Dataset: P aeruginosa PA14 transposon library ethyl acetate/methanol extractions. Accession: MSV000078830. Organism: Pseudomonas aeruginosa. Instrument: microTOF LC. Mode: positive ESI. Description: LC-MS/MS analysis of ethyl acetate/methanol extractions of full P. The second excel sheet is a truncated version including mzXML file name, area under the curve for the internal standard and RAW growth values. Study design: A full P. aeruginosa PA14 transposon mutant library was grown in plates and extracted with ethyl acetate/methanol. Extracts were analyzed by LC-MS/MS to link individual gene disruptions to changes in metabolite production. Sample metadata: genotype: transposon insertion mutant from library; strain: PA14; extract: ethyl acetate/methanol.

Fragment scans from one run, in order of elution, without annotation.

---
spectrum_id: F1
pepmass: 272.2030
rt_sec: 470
mzs: [159.062,160.063,172.074,184.074,185.080,186.093,188.067,198.092,270.184,270.308,272.199]
intensities: [48,7,15,17,11,13,5,5,23,7,100]

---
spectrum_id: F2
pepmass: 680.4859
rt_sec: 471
mzs: [308.111,363.167,383.140,384.120,439.202,440.212,495.265,496.263,551.319,552.323,607.387,608.401,663.444,664.443]
intensities: [10,15,40,14,79,10,100,52,87,32,63,48,28,12]

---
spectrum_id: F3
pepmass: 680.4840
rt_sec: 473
mzs: [383.146,439.200,441.212,480.359,495.264,496.259,551.321,552.332,607.390,608.389,609.394,663.448,664.442,677.396]
intensities: [19,43,7,6,100,29,79,20,72,24,9,40,9,7]

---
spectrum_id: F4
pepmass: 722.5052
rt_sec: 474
mzs: [363.160,383.143,439.198,440.195,495.258,496.266,551.319,552.336,607.384,608.387,663.452,664.452,685.430,686.436]
intensities: [6,6,26,14,34,23,48,17,27,13,12,6,100,13]

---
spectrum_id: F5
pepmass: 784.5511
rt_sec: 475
mzs: [121.956,122.097,123.093,124.084,127.127,374.224,440.218,495.269,552.328,607.385,607.541,608.421,663.461,664.459]
intensities: [2,100,12,19,2,2,4,5,4,10,2,4,3,3]

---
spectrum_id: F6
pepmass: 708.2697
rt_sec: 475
mzs: [317.043,383.084,399.131,439.205,495.265,496.267,551.334,595.159,607.381,651.197,667.237,668.257,669.220,670.229]
intensities: [14,19,16,19,31,21,37,14,19,16,100,30,59,19]

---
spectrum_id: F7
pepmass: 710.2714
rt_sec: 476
mzs: [333.040,383.133,439.202,495.263,551.335,552.323,607.386,651.213,653.199,663.447,667.234,668.229,669.231,670.222]
intensities: [31,27,20,57,30,24,52,23,18,24,100,57,47,21]

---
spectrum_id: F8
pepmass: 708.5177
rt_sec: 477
mzs: [383.084,439.194,495.254,496.264,497.276,551.321,552.329,592.814,607.384,663.448,664.453,667.232,668.241,669.224]
intensities: [22,43,49,18,20,80,44,20,64,38,40,100,45,59]

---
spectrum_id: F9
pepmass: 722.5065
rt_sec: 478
mzs: [383.134,385.139,439.186,495.260,496.265,551.314,552.332,553.326,607.391,608.377,663.451,664.454,685.430,686.432]
intensities: [9,5,13,17,14,30,10,5,21,13,8,5,100,28]

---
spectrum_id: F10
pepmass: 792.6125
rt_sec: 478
mzs: [130.160,131.161,134.911,332.264,440.204,495.269,496.273,551.324,571.058,573.406,663.442,664.445,685.420,789.529]
intensities: [100,20,5,5,7,7,12,7,7,7,8,5,12,6]

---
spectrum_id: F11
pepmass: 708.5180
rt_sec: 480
mzs: [383.136,384.143,439.201,440.208,495.263,496.263,551.323,552.331,607.392,608.391,663.468,664.463,667.230,668.241]
intensities: [17,11,62,12,100,38,58,29,88,33,36,16,14,11]

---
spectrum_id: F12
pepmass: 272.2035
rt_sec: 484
mzs: [159.066,160.076,168.067,169.080,172.073,173.089,175.065,184.074,185.081,189.075,198.084,199.085,270.187,272.201]
intensities: [20,9,3,6,11,10,4,22,14,4,4,5,46,100]

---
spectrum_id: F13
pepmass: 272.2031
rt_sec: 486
mzs: [159.068,160.071,162.052,172.075,173.080,175.059,184.072,185.083,186.085,188.065,256.147,258.181,270.182,272.201]
intensities: [26,8,6,27,6,5,17,14,7,4,4,3,32,100]

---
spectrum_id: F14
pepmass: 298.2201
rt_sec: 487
mzs: [104.081,134.098,159.068,160.077,168.078,172.068,183.066,184.075,185.084,186.081,198.081,224.137,296.209,298.217]
intensities: [6,5,21,5,7,8,5,26,15,6,13,6,11,100]

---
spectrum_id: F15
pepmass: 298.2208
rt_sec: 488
mzs: [159.064,160.069,161.079,172.074,174.072,184.073,186.079,186.219,198.092,200.116,201.127,210.098,211.101,298.217]
intensities: [21,16,7,8,8,13,17,7,13,9,8,7,9,100]

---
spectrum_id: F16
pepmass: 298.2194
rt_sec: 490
mzs: [120.077,146.052,159.066,172.072,174.081,175.083,184.076,185.076,186.053,240.232,296.228,298.221]
intensities: [9,9,17,28,9,7,8,7,8,8,7,100]

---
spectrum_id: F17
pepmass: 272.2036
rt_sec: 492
mzs: [146.060,158.059,159.068,160.069,168.084,172.075,173.084,175.063,176.079,184.076,185.081,186.087,200.079,270.184]
intensities: [10,8,80,14,9,45,17,10,7,51,12,24,5,100]

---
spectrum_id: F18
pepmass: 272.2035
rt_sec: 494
mzs: [134.061,159.067,160.076,161.079,172.074,173.080,175.062,184.076,185.080,186.082,188.057,270.184,270.322,272.202]
intensities: [4,20,9,4,23,6,12,26,19,9,5,40,7,100]

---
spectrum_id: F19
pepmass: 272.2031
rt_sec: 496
mzs: [113.092,159.069,168.082,172.073,173.075,174.089,175.062,184.073,185.080,186.084,188.065,198.083,270.187,272.201]
intensities: [3,52,4,14,4,3,8,19,19,6,4,3,24,100]

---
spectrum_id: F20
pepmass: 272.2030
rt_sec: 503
mzs: [158.060,159.068,160.072,162.052,172.077,173.076,175.063,176.066,182.093,184.076,185.084,186.091,270.187,272.200]
intensities: [7,55,16,7,36,16,8,7,6,33,28,10,42,100]

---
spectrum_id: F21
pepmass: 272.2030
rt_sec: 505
mzs: [147.066,158.060,159.067,160.070,168.086,172.077,175.060,184.076,185.083,186.093,187.099,188.074,270.184,272.200]
intensities: [2,3,34,4,4,31,6,30,16,10,2,4,36,100]

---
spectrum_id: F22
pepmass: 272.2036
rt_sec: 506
mzs: [159.067,160.071,169.082,172.077,173.084,175.065,176.062,184.076,185.086,186.088,198.092,253.998,270.187,272.201]
intensities: [33,9,2,17,2,7,2,35,11,6,3,2,40,100]

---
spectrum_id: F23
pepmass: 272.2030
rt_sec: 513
mzs: [145.052,159.068,160.065,168.086,172.075,173.073,175.057,184.073,185.081,186.090,213.106,214.133,270.185,272.199]
intensities: [6,31,6,16,28,6,12,24,23,20,7,6,56,100]

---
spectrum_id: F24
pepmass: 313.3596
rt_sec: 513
mzs: [95.083,158.051,159.068,186.062,198.092,199.854,214.084,219.905,273.255,295.906,296.328,297.124,297.338,298.345]
intensities: [9,11,15,9,6,7,6,10,6,6,100,9,17,6]

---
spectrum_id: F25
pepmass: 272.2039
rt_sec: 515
mzs: [106.061,159.066,160.066,168.078,172.075,173.081,184.076,185.077,188.058,199.098,200.080,202.086,270.183,272.200]
intensities: [6,26,10,4,26,4,15,5,3,4,3,4,26,100]

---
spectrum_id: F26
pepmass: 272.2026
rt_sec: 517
mzs: [116.969,131.074,146.057,156.996,159.068,160.058,172.073,173.085,184.075,185.082,191.051,268.879,270.188,272.201]
intensities: [9,6,9,7,24,8,8,9,16,31,10,7,19,100]
